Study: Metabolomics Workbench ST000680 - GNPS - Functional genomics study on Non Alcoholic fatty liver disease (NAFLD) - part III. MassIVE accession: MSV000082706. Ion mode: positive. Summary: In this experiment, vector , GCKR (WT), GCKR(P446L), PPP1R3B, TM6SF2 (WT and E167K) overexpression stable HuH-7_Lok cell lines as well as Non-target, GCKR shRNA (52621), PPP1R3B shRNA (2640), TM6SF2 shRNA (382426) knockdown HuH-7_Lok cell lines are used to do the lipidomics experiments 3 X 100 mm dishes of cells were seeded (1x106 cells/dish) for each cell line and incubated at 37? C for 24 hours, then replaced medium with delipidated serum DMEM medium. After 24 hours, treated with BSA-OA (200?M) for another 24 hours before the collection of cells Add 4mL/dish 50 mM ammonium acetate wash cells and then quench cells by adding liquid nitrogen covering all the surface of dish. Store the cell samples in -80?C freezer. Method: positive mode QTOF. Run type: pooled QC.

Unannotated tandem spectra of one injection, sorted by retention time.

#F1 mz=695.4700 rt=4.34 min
m/z 695.4706 10000, 219.1735 5503, 580.5278 617, 678.4476 447, 580.5516 387, 566.2994 343, 203.1378 234, 163.1111 187, 527.1815 120, 59.0659 116.

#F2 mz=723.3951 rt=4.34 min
m/z 723.4005 10000, 184.0728 7900, 270.2407 1933, 705.5043 1068, 582.5015 912, 705.5219 822, 185.0736 776, 721.2352 702, 497.3515 690, 496.3328 636.

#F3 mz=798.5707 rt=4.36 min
m/z 798.5599 10000, 391.2828 5557, 780.5432 1050, 149.0223 912, 184.0722 815, 279.1581 328, 167.0336 280, 261.1488 221, 639.4916 219, 657.4985 137.

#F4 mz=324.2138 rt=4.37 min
m/z 324.2182 10000, 149.0234 5365, 279.1596 5255, 205.0860 2702, 307.2524 877, 282.1827 841, 86.0977 822, 307.2246 702, 223.1089 673, 195.1131 559.

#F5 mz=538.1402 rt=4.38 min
m/z 223.0648 10000, 281.0507 8315, 521.1162 3696, 207.0328 3052, 299.0591 2490, 297.0906 1428, 521.1393 978, 503.0843 693, 341.0138 570, 415.0388 539.

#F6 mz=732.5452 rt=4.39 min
m/z 732.5471 10000, 184.0722 1414, 573.4868 822, 714.4905 326, 714.5228 326, 697.5366 269, 730.1873 220, 697.5478 161, 591.4746 148, 573.4633 146.

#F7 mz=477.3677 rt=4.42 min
m/z 477.3683 10000, 59.0629 2610, 86.0734 447, 149.0250 405, 475.8241 395, 460.2778 323, 416.2595 246, 183.0426 204, 88.1175 198, 460.3157 194.

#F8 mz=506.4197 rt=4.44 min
m/z 506.4155 10000, 88.1136 4233, 489.3143 3264, 377.1824 1379, 321.1239 900, 377.0925 642, 433.2488 535, 116.1465 482, 157.1180 476, 265.0633 239.

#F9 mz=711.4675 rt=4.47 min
m/z 711.4764 10000, 582.3153 1074, 638.3627 701, 413.2729 587, 219.1696 428, 652.4214 354, 651.1313 354, 582.2838 334, 476.2599 328, 321.1808 311.

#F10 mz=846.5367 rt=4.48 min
m/z 829.5082 10000, 575.4943 4103, 828.5594 4067, 811.5181 3460, 829.5517 3249, 184.0753 3128, 219.1751 2807, 547.4867 2611, 811.4917 1977, 593.3503 1510.

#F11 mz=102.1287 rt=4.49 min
m/z 60.0469 10000, 102.1276 8486, 60.0840 2473, 58.0693 231.

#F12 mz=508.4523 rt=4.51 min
m/z 508.4568 10000, 491.4300 8247, 118.1215 991, 239.1507 691, 491.3095 502, 133.0876 428, 473.4368 316, 89.0613 268, 177.1115 247, 341.3418 247.

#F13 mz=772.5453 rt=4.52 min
m/z 772.5414 10000, 184.0730 1192, 754.5311 1035, 613.4941 92, 435.4008 81, 713.4529 55.

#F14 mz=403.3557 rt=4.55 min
m/z 403.3614 10000, 385.3423 6738, 367.3400 2114, 368.3132 577, 135.1143 525, 175.1096 398, 59.0652 385, 123.1125 334, 257.2284 322, 79.0503 267.

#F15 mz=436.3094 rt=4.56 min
m/z 391.2826 10000, 149.0225 9791, 419.3098 7993, 419.1654 6300, 376.2858 3571, 377.1303 2194, 436.3045 2034, 167.0317 1985, 275.1632 1914, 279.1547 1818.

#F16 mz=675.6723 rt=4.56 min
m/z 338.3414 10000, 675.6763 6860, 184.0729 3665, 397.2957 2866, 321.3165 2751, 285.1626 2622, 658.5291 868, 185.0760 805, 397.2761 759, 181.0870 455.

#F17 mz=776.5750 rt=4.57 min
m/z 776.5717 10000, 758.5590 1174, 184.0724 1159, 617.5092 193, 635.5059 189, 758.5992 161, 185.0768 139, 186.0765 118, 219.1705 98, 742.5251 65.

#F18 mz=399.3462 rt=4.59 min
m/z 338.9701 10000, 199.0760 6313, 175.0141 5914, 299.1510 5628, 382.3709 5563, 256.9618 3911, 279.0666 2717, 381.2994 2381, 339.3445 2247, 336.9704 2239.

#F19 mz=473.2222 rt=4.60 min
m/z 417.1580 10000, 473.2199 5078, 361.0943 1210, 147.0197 1061, 361.1921 486, 229.0012 444, 305.0336 421, 165.0305 395, 210.9912 307, 147.1167 304.

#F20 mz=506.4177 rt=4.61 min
m/z 506.4203 10000, 88.1122 6812, 489.2070 3474, 377.0934 2754, 489.3106 2471, 489.2297 1431, 321.0389 1361, 433.2549 1053, 433.1685 820, 433.1535 761.

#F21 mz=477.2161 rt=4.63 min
m/z 417.1564 10000, 335.1763 4189, 361.0933 3232, 279.1136 1943, 271.2043 1423, 223.0506 1099, 305.0343 1081, 59.0631 920, 477.2141 687, 215.1434 649.

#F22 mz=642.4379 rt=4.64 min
m/z 625.4092 10000, 642.4362 6929, 505.3553 1884, 625.3135 1656, 119.0845 1632, 385.2946 1037, 569.2568 698, 491.3373 590, 487.3458 576, 239.2311 561.

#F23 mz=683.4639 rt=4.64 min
m/z 623.3169 10000, 683.4606 8281, 511.1875 1764, 622.3145 1746, 567.2513 1721, 510.1883 1564, 566.2498 997, 500.4370 364, 643.2937 354, 624.4277 342.

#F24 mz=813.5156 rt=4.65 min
m/z 813.5117 10000, 377.1833 2095, 595.3469 1511, 219.1758 798, 757.4533 456, 184.0713 366, 539.2859 294, 248.1632 177, 628.5331 157, 701.3840 105.

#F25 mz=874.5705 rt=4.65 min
m/z 575.5060 10000, 603.5325 3313, 814.5114 3123, 184.0717 2723, 856.5972 2536, 601.5251 2237, 577.5129 1503, 620.4044 1363, 643.2767 1272, 744.4376 995.

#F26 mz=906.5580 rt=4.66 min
m/z 906.5594 10000, 621.3146 2115, 504.1836 1034, 503.1908 979, 606.5403 955, 285.1701 901, 184.0706 855, 286.1733 796, 644.2982 712, 286.1506 656.

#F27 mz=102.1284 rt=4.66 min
m/z 60.0470 10000, 102.1286 9912, 60.0831 2659, 58.0682 298.

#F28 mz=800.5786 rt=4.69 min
m/z 800.5727 10000, 782.5628 2708, 184.0713 1249, 641.5065 504, 659.5232 177, 764.5287 100, 621.3185 83, 638.3366 79, 339.2938 67, 185.0764 60.

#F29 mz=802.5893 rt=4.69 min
m/z 802.5897 10000, 784.5789 2617, 184.0725 1176, 644.2928 468, 643.2831 229, 182.1681 185, 643.5356 178, 643.4953 157, 661.5391 147, 768.5541 77.

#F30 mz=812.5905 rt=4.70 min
m/z 812.5911 10000, 184.0709 1208, 627.5364 917, 794.5815 766, 777.4850 430, 621.3141 387, 313.2694 385, 191.1515 301, 795.5134 282, 535.4774 252.

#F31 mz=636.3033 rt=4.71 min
m/z 621.3098 10000, 509.1861 3176, 565.2521 1506, 495.4189 1254, 619.4465 1051, 565.2332 1004, 184.0734 955, 495.4456 940, 335.1828 773, 621.2742 351.

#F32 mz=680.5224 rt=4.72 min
m/z 621.3095 10000, 59.0636 3260, 509.1825 1796, 565.2433 1561, 680.5193 653, 184.0725 648, 622.3155 593, 678.1880 415, 453.1206 374, 60.0658 373.

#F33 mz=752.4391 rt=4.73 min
m/z 752.4332 10000, 132.1382 4817, 184.0717 692, 132.1151 227, 185.0719 204, 621.3051 122, 734.5333 116, 86.0981 109, 115.0876 105, 478.3163 100.

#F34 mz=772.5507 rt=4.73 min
m/z 772.5449 10000, 184.0729 1161, 754.5327 1055, 621.3044 106, 770.0718 98, 713.4885 94, 631.4960 89, 613.4672 73, 713.4614 59, 755.5921 57.

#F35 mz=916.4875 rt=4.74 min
m/z 621.3083 10000, 638.3334 4158, 565.2476 1179, 509.1843 727, 916.4893 533.

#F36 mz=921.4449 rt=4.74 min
m/z 643.2908 10000, 921.4396 6411, 301.1407 1521.

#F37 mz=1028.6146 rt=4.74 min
m/z 621.3080 10000, 638.3330 3914, 1028.6024 1263, 565.2446 934, 509.1851 418, 391.2837 218.

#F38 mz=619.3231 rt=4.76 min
m/z 478.4220 10000, 565.2453 1837, 196.1685 1515, 337.1537 1305, 509.1965 1255, 602.4100 1137, 601.4984 1061, 589.2734 750, 602.4412 607, 601.5408 606.

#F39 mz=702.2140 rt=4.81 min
m/z 702.2090 10000, 371.1006 3904, 355.0689 3643, 445.1191 2966, 429.0864 2834, 341.0169 1577, 184.0728 1372, 667.1766 1154, 281.0510 1151, 223.0626 869.

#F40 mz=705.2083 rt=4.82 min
m/z 705.2124 10000, 645.2998 1550, 372.0967 1493, 670.1782 1327, 431.0855 1230, 358.0674 1214, 373.1006 1138, 374.1024 1119, 448.1163 1115, 432.0875 1066.

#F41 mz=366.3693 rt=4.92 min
m/z 88.1132 10000, 366.3726 1011, 279.0948 349, 284.2944 331.

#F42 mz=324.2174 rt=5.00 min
m/z 324.2192 10000, 149.0235 9164, 279.1540 7004, 205.0827 2656, 223.1019 2328, 205.0936 1913, 181.0592 1165, 86.0980 643, 121.0285 572, 219.1348 513.

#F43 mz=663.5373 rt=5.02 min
m/z 663.5349 10000, 184.0733 3748, 495.2760 226, 185.0771 197, 347.2487 81.

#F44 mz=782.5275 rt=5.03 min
m/z 641.5217 10000, 697.5312 5623, 638.4561 2968, 684.5691 2589, 597.4732 2268, 184.0734 2146, 764.5145 2100, 639.4681 1876, 723.5129 1830, 764.5370 1624.

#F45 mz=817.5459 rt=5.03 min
m/z 817.5446 10000, 688.3926 5215, 744.4555 2786, 219.1742 2051, 632.3301 1451, 800.5233 1321, 526.2896 1090, 470.2295 1080, 163.1116 547, 576.2681 530.

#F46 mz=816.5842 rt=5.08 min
m/z 816.5912 10000, 184.0749 3504, 758.5698 2950, 798.5793 2199, 799.5026 1328, 729.5333 1222, 780.5433 1118, 799.5543 886, 798.5424 857, 782.5815 827.

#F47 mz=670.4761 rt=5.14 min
m/z 653.4641 10000, 519.3619 9022, 653.4342 8232, 385.3044 4628, 653.3926 3087, 385.2806 1712, 119.0855 1684, 501.3525 1652, 653.5535 1372, 495.3879 1195.

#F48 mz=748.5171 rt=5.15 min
m/z 184.0725 10000, 340.2921 2531, 690.4937 1936, 312.2607 1916, 565.4180 1694, 496.3267 1423, 689.4014 1289, 689.4302 1207, 339.2803 924, 311.2504 885.

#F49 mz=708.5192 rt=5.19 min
m/z 708.5241 10000, 313.2738 4657, 88.1118 1299, 549.4865 833, 673.4897 585, 649.4904 510, 593.5198 427, 430.2516 415, 454.2919 320, 184.0751 301.

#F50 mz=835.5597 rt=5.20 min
m/z 835.5567 10000, 777.5803 1648, 364.1869 1508, 526.2924 967, 582.3539 833, 219.1741 757, 308.1228 532, 688.3942 295, 336.1871 216, 800.5203 202.

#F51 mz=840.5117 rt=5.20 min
m/z 340.2933 10000, 823.5339 9630, 339.2893 7908, 386.2795 5465, 341.2981 4993, 805.5258 4724, 387.2810 4110, 385.2768 2970, 184.0734 1669, 787.5231 1599.

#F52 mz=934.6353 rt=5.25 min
m/z 934.6390 10000, 749.4250 2014, 693.3612 1262, 527.2977 1006, 637.3008 884, 731.4169 856, 805.4829 702, 581.2386 600, 471.2365 528, 675.3495 520.

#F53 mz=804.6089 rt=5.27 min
m/z 804.6037 10000, 184.0729 1134, 414.2688 385, 413.2666 339, 786.5208 233, 786.5865 197, 786.6109 93, 185.0746 91, 339.2869 89, 340.2909 82.

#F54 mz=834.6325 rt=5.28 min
m/z 776.5782 10000, 649.5169 9753, 184.0722 1422, 705.3826 869, 817.5101 726, 219.1737 703, 761.4545 571, 817.5669 513, 799.5162 465, 817.5336 363.

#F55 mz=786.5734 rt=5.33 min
m/z 728.5222 10000, 786.5714 9746, 184.0728 1858, 645.5453 1039, 601.5120 767, 627.5276 277, 726.5005 265.

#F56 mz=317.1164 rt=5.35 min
m/z 317.1148 10000, 256.9588 1757, 102.0954 554, 256.9821 329.

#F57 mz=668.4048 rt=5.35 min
m/z 651.3792 10000, 595.3167 6752, 361.2726 3760, 668.4047 2331, 308.1973 1453, 539.2571 1348, 527.4456 1347, 215.1438 997, 159.0788 941, 231.0724 559.

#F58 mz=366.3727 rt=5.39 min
m/z 88.1134 10000, 366.3734 4072, 349.3447 483, 223.1054 328, 279.0842 270, 331.3309 259.

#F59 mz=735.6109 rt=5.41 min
m/z 677.5560 10000, 550.4872 7247, 184.0739 2665, 549.4903 1326, 339.2924 692, 340.2918 681, 595.4809 521, 727.5331 481, 576.5072 393, 594.5248 362.

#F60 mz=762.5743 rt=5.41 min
m/z 704.5204 10000, 762.5715 2749, 184.0729 1486, 577.5114 224.

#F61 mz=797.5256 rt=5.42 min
m/z 339.2932 10000, 715.5123 4670, 361.2746 3738, 738.4651 2897, 614.4918 2884, 761.5139 2676, 184.0763 2612, 779.5397 2165, 724.5287 2087, 699.5304 1539.

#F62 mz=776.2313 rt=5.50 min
m/z 776.2302 10000, 371.1012 3914, 355.0693 3589, 445.1180 2123, 429.0875 2004, 741.1940 1887, 281.0503 1560, 503.1067 1487, 341.0175 1284, 297.0816 551.

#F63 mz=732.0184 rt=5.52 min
m/z 184.0730 10000, 185.0767 1745, 125.0001 370.

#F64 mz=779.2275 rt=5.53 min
m/z 779.2254 10000, 184.0732 1231, 744.1943 1147, 372.1028 831, 357.0696 824, 373.1021 816, 356.0723 677, 371.1024 640, 374.0951 504, 447.1157 493.

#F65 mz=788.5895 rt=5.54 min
m/z 730.5358 10000, 788.5893 2479, 184.0731 1349.

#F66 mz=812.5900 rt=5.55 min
m/z 754.5351 10000, 627.5203 3247, 626.5216 1387, 184.0726 1243, 625.5181 507, 752.5184 257.

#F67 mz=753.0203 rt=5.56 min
m/z 693.4440 10000, 569.4532 8996, 694.4501 3218, 570.4587 2670, 547.4732 2097, 753.0201 2086, 146.9810 1497, 548.4754 720, 184.0713 427, 751.1076 292.

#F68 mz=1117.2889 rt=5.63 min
m/z 752.5175 10000, 1117.2810 8301, 693.4424 1125, 730.5332 777, 753.5281 748, 569.4467 481, 753.4948 322, 703.5527 255, 569.4697 215, 718.5247 202.

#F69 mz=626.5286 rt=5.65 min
m/z 626.5279 10000, 591.4961 7026, 339.2888 4568, 573.4877 3616, 327.2563 1193, 609.4965 701, 609.5366 549, 309.2393 478, 311.2609 374, 337.2629 363.

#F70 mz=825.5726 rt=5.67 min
m/z 625.5192 10000, 825.5809 8931, 808.5439 4336, 339.2878 762, 184.0724 612, 626.5198 294, 389.3043 273, 86.0620 258, 808.5979 236.

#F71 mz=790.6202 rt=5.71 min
m/z 732.5406 10000, 731.5387 1462, 184.0726 1351, 601.5176 610, 185.0763 241, 607.4729 234.

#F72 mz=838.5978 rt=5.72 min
m/z 780.5520 10000, 838.6029 3062, 184.0728 1089.

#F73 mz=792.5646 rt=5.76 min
m/z 792.5549 10000, 339.2901 4905, 775.5472 1504, 184.0736 1364, 757.5353 505, 739.5273 211, 603.5324 145.

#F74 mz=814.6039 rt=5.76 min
m/z 756.5531 10000, 814.6027 3040, 184.0732 1135.

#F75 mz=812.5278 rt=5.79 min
m/z 812.5300 10000, 671.5033 4814, 627.5330 4363, 754.5305 437, 385.2735 406, 626.5189 209, 184.0728 206.

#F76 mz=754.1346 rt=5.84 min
m/z 184.0736 10000, 695.4523 3599, 570.4586 3383, 694.4523 2748, 725.5500 2224, 542.4993 1944, 726.5560 1687, 571.4536 1392, 728.5052 1313, 729.5219 1127.

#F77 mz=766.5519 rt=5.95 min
m/z 577.5172 10000, 749.5221 1085, 708.5404 839, 625.5085 705, 707.4564 525, 583.4631 359.

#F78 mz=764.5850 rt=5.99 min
m/z 623.5027 10000, 706.5358 1300, 337.2733 696, 184.0735 324, 579.5270 242.

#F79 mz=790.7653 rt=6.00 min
m/z 732.5518 10000, 184.0730 1499, 369.3517 344, 649.5065 271.

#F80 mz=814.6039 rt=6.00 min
m/z 756.5547 10000, 629.5429 1566, 184.0739 1142, 628.5358 438, 627.5356 220.

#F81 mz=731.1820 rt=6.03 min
m/z 184.0730 10000, 707.6022 1268, 185.0766 1215, 727.5818 932, 669.4976 639, 706.5814 563, 728.5729 429, 705.5709 375, 478.3293 309, 572.4576 253.

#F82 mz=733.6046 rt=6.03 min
m/z 184.0725 10000, 185.0750 4423, 731.2149 1307, 124.9997 830, 86.0979 345, 497.3423 233.

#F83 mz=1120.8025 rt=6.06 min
m/z 754.5346 10000, 1120.8004 9922, 755.5355 5386, 695.4650 1616, 727.5660 887, 732.5515 668, 755.5688 657, 733.5681 425, 696.4854 355, 549.4872 316.

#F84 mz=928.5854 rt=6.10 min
m/z 928.5901 10000, 625.5172 4045, 844.5436 1024, 910.5763 1013, 892.5713 642, 339.2890 351, 304.0791 159, 783.5765 151, 874.5443 138, 732.5457 123.

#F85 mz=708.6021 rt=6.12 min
m/z 708.5939 10000, 184.0726 2133, 185.0765 966, 186.0773 707, 187.0798 83.

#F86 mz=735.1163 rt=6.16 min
m/z 184.0733 10000, 185.0766 3245, 186.0770 1518, 125.0004 437, 86.0975 224, 733.5576 221.

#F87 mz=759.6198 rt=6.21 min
m/z 184.0724 10000, 185.0748 4078, 757.1488 1946, 125.0000 1041, 184.9620 669, 86.0978 445, 184.8556 426, 576.5056 297, 495.3247 268, 523.3572 264.

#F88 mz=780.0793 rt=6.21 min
m/z 759.5741 10000, 721.4727 8839, 597.4837 7530, 760.5750 5023, 184.0734 4272, 758.5727 3181, 758.5491 1655, 575.4973 1241, 146.9824 923, 721.5833 762.

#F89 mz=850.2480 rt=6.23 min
m/z 850.2513 10000, 355.0700 3589, 371.1006 3091, 445.1222 2300, 815.2067 1514, 429.0861 1247, 832.5584 1092, 341.0225 1069, 281.0504 958, 503.1064 764.

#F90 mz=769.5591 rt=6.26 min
m/z 758.5636 10000, 769.5527 8257, 184.0733 1823, 721.4766 1378, 597.4867 963, 710.4777 701, 628.5251 687, 600.5164 433, 759.5684 338, 575.5068 322.

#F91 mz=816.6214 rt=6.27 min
m/z 758.5682 10000, 816.6113 2700, 184.0735 1186, 675.5266 681, 631.5567 468.

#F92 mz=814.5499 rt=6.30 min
m/z 814.5464 10000, 629.5471 7266, 673.5152 4106, 385.2776 254, 754.4735 215.

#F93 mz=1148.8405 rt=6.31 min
m/z 758.5648 10000, 759.5717 5034, 1148.8362 4377, 746.5667 3206, 780.5516 2891, 747.5834 1652, 781.5391 1378, 768.5514 1174, 184.0705 1140, 808.5893 1027.

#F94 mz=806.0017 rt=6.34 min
m/z 747.5739 10000, 184.0730 2656, 747.4980 1143, 623.4946 1028, 785.6015 986, 649.5147 809, 786.5857 654, 746.5812 651, 650.5122 575, 746.5552 522.

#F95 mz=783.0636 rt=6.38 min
m/z 184.0729 10000, 758.5673 690, 780.5525 669, 781.5573 627, 759.5699 510, 185.0765 424, 783.0658 366, 124.9996 343, 780.0571 224.

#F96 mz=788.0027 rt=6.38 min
m/z 184.0728 10000, 185.0757 3942, 186.0779 2535, 124.9997 461, 603.5452 334, 187.0789 313.

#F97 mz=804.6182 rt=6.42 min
m/z 746.5643 10000, 804.6093 4932, 184.0727 1473, 649.5195 634, 761.4387 281.

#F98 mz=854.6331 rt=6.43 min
m/z 796.5828 10000, 854.6372 3623, 767.5355 2314, 626.5255 2081, 184.0730 921, 625.5169 647.

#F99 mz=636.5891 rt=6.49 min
m/z 636.5917 10000, 309.2787 1350, 283.2606 1220, 311.2997 128, 328.3165 89, 281.2454 72.

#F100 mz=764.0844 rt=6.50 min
m/z 623.5012 10000, 579.5338 9206, 734.5623 4210, 184.0722 3166, 721.4691 2340, 734.5825 1315, 721.4932 1133, 185.0810 1061, 756.5413 889, 737.5588 763.

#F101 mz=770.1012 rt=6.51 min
m/z 628.5272 10000, 627.5245 2873, 629.5323 1870, 184.0727 1759, 626.5266 1710, 339.2897 779, 626.5089 704, 340.2881 651, 341.2941 587, 735.5577 388.

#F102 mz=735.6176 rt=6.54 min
m/z 184.0723 10000, 185.0749 4128, 733.2248 1474, 124.9999 1012, 497.3423 506, 184.9620 502, 86.0977 421, 496.3347 370, 479.3300 324, 552.5059 270.

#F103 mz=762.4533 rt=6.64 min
m/z 184.0719 10000, 185.0747 5166, 186.0765 2761, 760.1564 1047, 124.9992 677, 86.0971 277.

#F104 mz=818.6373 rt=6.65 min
m/z 760.5847 10000, 818.6362 2260, 184.0716 1177.

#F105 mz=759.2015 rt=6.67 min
m/z 184.0733 10000, 185.0749 886, 504.3450 265.

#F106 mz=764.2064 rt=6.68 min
m/z 184.0731 10000, 185.0762 4189, 186.0771 3490, 187.0785 617, 761.5785 483, 125.0000 423, 579.5362 330, 760.5804 231, 762.5882 226, 86.0979 206.

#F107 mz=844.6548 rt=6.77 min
m/z 786.5981 10000, 844.6494 2050, 184.0724 1071.

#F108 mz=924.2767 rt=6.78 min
m/z 924.2652 10000, 355.0708 2598, 371.1010 2124, 429.0869 1593, 445.1183 1527, 889.2244 1285, 341.0132 867, 281.0501 687, 503.1155 470, 786.5899 374.

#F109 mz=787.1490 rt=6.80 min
m/z 184.0731 10000, 185.0754 1343, 125.0003 832, 86.0984 377, 784.0823 371, 785.0854 363, 522.3530 276.

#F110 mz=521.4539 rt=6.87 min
m/z 521.4592 10000, 265.2710 4765, 264.2672 4183, 503.5006 1173, 283.2810 726, 282.2809 543, 252.2681 538, 253.2702 489, 491.5044 477, 236.2344 283.

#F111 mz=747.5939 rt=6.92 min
m/z 606.5439 10000, 604.5386 2615, 605.5428 2308, 184.0733 556, 603.5367 219.

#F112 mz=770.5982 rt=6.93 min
m/z 629.5398 10000, 628.5380 2588, 627.5341 1639, 342.3088 841, 341.3043 670, 343.3117 505.

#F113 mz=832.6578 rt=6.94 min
m/z 774.6028 10000, 832.6464 3220, 184.0730 1209, 604.5360 380, 745.5670 257.

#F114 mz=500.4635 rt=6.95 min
m/z 281.2473 10000, 483.4444 3926, 500.4615 2959, 343.2846 2151, 483.4641 865, 219.2084 778, 237.2260 630, 343.2639 314, 255.2237 241, 135.1170 219.

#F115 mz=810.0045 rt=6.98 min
m/z 184.0728 10000, 626.5151 379, 750.5234 378, 808.0085 281, 627.5143 262, 124.9980 232, 800.5746 231.

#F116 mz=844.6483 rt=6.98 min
m/z 786.5986 10000, 703.5633 2196, 844.6467 1876, 184.0719 1047, 659.5974 220.

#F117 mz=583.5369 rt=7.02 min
m/z 548.4747 10000, 312.2617 4856, 311.2582 4272, 340.2932 1547, 339.2890 1125, 566.4834 994, 283.2269 984, 284.2296 900, 285.2433 449, 286.2461 395.

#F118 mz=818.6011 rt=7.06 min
m/z 818.5922 10000, 760.5835 7983, 677.5511 2349, 184.0728 1166, 633.5809 1107, 759.5219 250, 540.5406 198, 635.5613 180.
